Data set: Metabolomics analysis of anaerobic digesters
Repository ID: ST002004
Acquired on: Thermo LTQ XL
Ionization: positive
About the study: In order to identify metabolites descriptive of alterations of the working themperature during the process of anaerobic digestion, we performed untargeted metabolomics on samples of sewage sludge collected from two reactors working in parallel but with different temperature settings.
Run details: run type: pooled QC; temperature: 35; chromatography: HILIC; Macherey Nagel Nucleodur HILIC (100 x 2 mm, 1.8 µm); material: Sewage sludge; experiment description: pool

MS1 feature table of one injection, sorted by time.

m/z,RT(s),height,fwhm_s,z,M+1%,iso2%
165.109,721,4.3e4,24,-,-,-
138.938,721,3.2e4,22,-,-,-
178.924,721,1.3e4,13,-,-,-
193.143,721,9.2e3,11,-,-,-
218.943,722,1.0e5,49,-,-,-
180.987,722,5.6e4,14,-,-,-
288.119,722,1.6e4,6,-,-,-
286.099,722,1.6e4,13,-,-,-
140.068,722,1.1e4,5,-,-,-
100.112,722,9.0e3,7,-,-,-
136.940,723,3.0e5,61,-,-,-
247.129,723,8.7e3,8,-,-,-
76.503,724,9.6e3,13,-,-,-
268.103,725,2.6e4,35,-,-,-
265.111,725,2.1e4,15,-,-,-
269.097,725,1.2e4,14,-,-,-
165.109,726,5.2e4,4,-,-,-
308.105,726,3.5e4,15,-,-,-
186.992,726,1.4e4,4,-,-,-
308.080,726,1.3e4,9,-,-,-
348.050,726,1.1e4,5,-,-,-
326.067,727,7.8e4,17,-,-,-
104.990,727,6.6e4,7,-,-,-
286.120,727,3.8e4,31,-,-,-
366.054,727,2.9e4,58,-,-,-
386.072,727,2.7e4,19,-,-,-
451.647,727,2.3e4,24,-,-,-
90.091,727,1.6e4,14,-,-,-
178.924,727,1.1e4,7,-,-,-
510.057,727,1.1e4,7,-,-,-
324.062,727,9.8e3,5,-,-,-
286.106,728,3.6e4,20,-,-,-
308.087,728,3.5e4,5,-,-,-
286.097,728,1.4e4,8,-,-,-
459.636,728,1.2e4,11,-,-,-
81.987,729,5.9e4,27,-,-,-
360.958,730,3.5e4,16,-,-,-
320.094,730,2.5e4,7,-,-,-
330.063,730,1.4e4,11,-,-,-
77.071,730,1.3e4,33,-,-,-
146.094,730,1.1e4,22,-,-,-
602.187,730,1.1e4,5,-,-,-
288.117,731,3.5e4,7,-,-,-
198.185,731,2.5e4,16,-,-,-
82.026,731,3.1e4,18,-,-,-
311.095,731,1.8e4,19,-,-,-
471.353,731,1.6e4,17,-,-,-
151.096,731,1.1e4,9,-,-,-
308.109,731,1.0e4,9,-,-,-
165.109,732,4.5e4,9,-,-,-
324.076,734,1.5e4,22,-,-,-
107.966,734,1.2e4,10,-,-,-
144.927,734,1.1e4,16,-,-,-
106.971,734,1.0e4,10,-,-,-
82.945,735,1.6e4,18,-,-,-
452.149,735,1.1e4,15,-,-,-
193.142,735,8.1e3,6,-,-,-
325.072,736,8.6e4,11,-,-,-
277.061,736,9.8e3,12,-,-,-
345.170,737,1.8e4,12,-,-,-
610.178,737,1.6e4,33,-,-,-
308.088,738,3.9e4,11,-,-,-
80.993,738,1.5e4,32,-,-,-
286.970,738,1.3e4,12,-,-,-
601.691,738,1.1e4,8,-,-,-
104.990,738,4.0e4,8,-,-,-
451.150,738,3.7e4,20,-,-,-
164.106,738,2.0e4,8,-,-,-
78.955,738,1.5e4,19,-,-,-
368.051,738,1.4e4,40,-,-,-
458.636,739,4.4e4,33,2,42,-
310.099,739,2.2e4,24,-,-,-
286.099,739,1.9e4,18,-,-,-
76.075,739,1.5e4,4,-,-,-
164.105,739,1.5e4,11,-,-,-
90.091,739,1.2e4,8,-,-,-
391.103,739,1.0e4,8,-,-,-
217.104,739,8.8e3,11,-,-,-
593.201,740,2.3e5,39,-,-,-
80.948,740,4.3e4,4,-,-,-
507.328,740,1.7e4,12,-,-,-
384.082,740,1.2e4,14,-,-,-
450.649,741,8.2e4,26,1,29,-
391.284,741,1.3e4,19,-,-,-
308.112,741,1.2e4,9,-,-,-
62.981,741,9.6e3,12,-,-,-
420.280,741,8.9e3,10,-,-,-
345.170,742,2.9e4,8,-,-,-
131.162,742,8.7e3,11,-,-,-
286.107,743,4.3e4,22,-,-,-
324.061,743,1.5e4,23,-,-,-
593.702,745,2.1e4,27,-,-,-
601.188,745,1.7e4,45,1,52,-
268.097,746,2.7e4,11,-,-,-
698.525,746,1.6e4,4,-,-,-
719.504,746,1.2e4,12,-,-,-
88.075,747,9.8e4,63,-,-,-
165.109,747,8.3e4,12,-,-,-
286.106,747,4.0e4,27,-,-,-
308.077,747,1.1e4,8,-,-,-
178.924,747,1.0e4,10,-,-,-
325.072,748,9.3e4,4,-,-,-
80.947,748,3.9e4,7,-,-,-
697.521,748,2.7e4,12,-,-,-
308.090,749,3.2e4,4,-,-,-
308.103,749,2.0e4,10,-,-,-
601.689,749,1.4e4,8,-,-,-
414.321,749,1.1e4,12,-,-,-
286.120,750,4.8e4,31,-,-,-
311.095,750,1.6e4,14,-,-,-
146.093,750,1.6e4,6,-,-,-
64.008,750,1.0e4,17,-,-,-
193.144,750,1.0e4,12,-,-,-
64.023,750,9.9e3,29,-,-,-
218.034,751,2.3e4,7,-,-,-
346.163,751,1.7e4,43,-,-,-
286.137,751,1.2e4,5,-,-,-
288.110,752,1.7e5,115,-,-,-
165.109,752,7.0e4,4,-,-,-
286.127,752,1.7e4,25,-,-,-
308.080,752,1.2e4,12,-,-,-
286.092,752,9.4e3,13,-,-,-
288.117,753,2.6e4,17,-,-,-
222.152,753,2.1e4,26,-,-,-
214.083,753,1.4e4,86,-,-,-
277.061,753,9.0e3,10,-,-,-
268.103,754,3.1e4,35,-,-,-
308.088,754,2.6e4,28,-,-,-
459.634,754,1.6e4,19,-,-,-
324.077,754,1.6e4,21,-,-,-
78.955,754,1.6e4,9,-,-,-
112.895,754,1.5e4,57,-,-,-
344.166,754,2.8e5,44,-,-,-
325.072,754,9.4e4,19,-,-,-
289.113,754,2.2e4,12,-,-,-
308.104,754,2.2e4,9,-,-,-
164.117,754,1.2e4,11,-,-,-
80.948,755,3.3e4,27,-,-,-
402.046,755,1.4e4,13,-,-,-
106.971,755,9.0e3,12,-,-,-
287.116,756,3.1e5,108,-,-,-
165.109,756,7.6e4,4,-,-,-
178.125,756,4.6e4,50,-,-,-
146.093,756,1.0e4,9,-,-,-
601.690,757,1.7e4,14,-,-,-
269.100,757,1.1e4,23,-,-,-
168.122,757,9.1e3,13,-,-,-
164.102,758,1.1e4,7,-,-,-
82.944,758,8.9e3,27,-,-,-
288.117,760,2.8e4,12,-,-,-
131.162,760,1.3e4,13,-,-,-
308.107,760,9.9e3,8,-,-,-
194.623,760,8.5e3,12,-,-,-
286.044,760,8.0e3,4,-,-,-
104.107,761,4.4e4,22,-,-,-
286.129,761,2.0e4,10,-,-,-
59.061,761,1.6e4,4,-,-,-
286.098,761,1.3e4,18,-,-,-
217.105,761,1.0e4,20,-,-,-
207.158,761,9.9e3,4,-,-,-
305.157,761,8.6e3,6,-,-,-
326.067,761,7.1e4,41,-,-,-
268.097,761,4.0e4,12,-,-,-
451.149,761,2.8e4,11,-,-,-
473.339,761,1.6e4,15,2,62,-
384.082,761,1.4e4,10,-,-,-
112.895,761,1.3e4,4,-,-,-
375.250,761,1.2e4,17,-,-,-
286.254,761,1.0e4,20,-,-,-
166.113,761,8.7e3,6,-,-,-
594.205,762,3.6e4,9,-,-,-
256.973,762,8.8e3,17,-,-,-
193.144,762,8.7e3,4,-,-,-
289.109,763,9.7e3,7,-,-,-
158.912,763,8.3e3,17,-,-,-
130.158,764,1.5e5,45,-,-,-
176.139,764,2.0e4,71,-,-,-
258.109,764,1.5e4,11,-,-,-
391.284,764,8.9e3,14,-,-,-
165.109,765,1.1e5,9,-,-,-
118.086,765,1.9e4,17,-,-,-
219.097,765,9.5e3,12,-,-,-
311.095,766,1.7e4,21,-,-,-
451.648,766,1.5e4,25,-,-,-
449.216,767,3.7e4,51,-,-,-
268.103,768,3.0e4,22,-,-,-
243.287,768,1.2e4,13,-,-,-
131.162,768,1.1e4,36,-,-,-
81.987,769,5.6e4,59,-,-,-
288.202,769,2.4e4,12,-,-,-
112.895,769,1.6e4,9,-,-,-
610.178,769,1.2e4,5,-,-,-
212.086,769,3.7e4,76,-,-,-
88.075,770,1.2e5,19,-,-,-
324.077,770,1.5e4,18,-,-,-
80.993,770,1.4e4,33,-,-,-
420.280,770,1.3e4,11,-,-,-
98.918,770,1.2e4,13,-,-,-
269.101,770,9.3e3,7,-,-,-
124.094,770,8.3e3,8,-,-,-
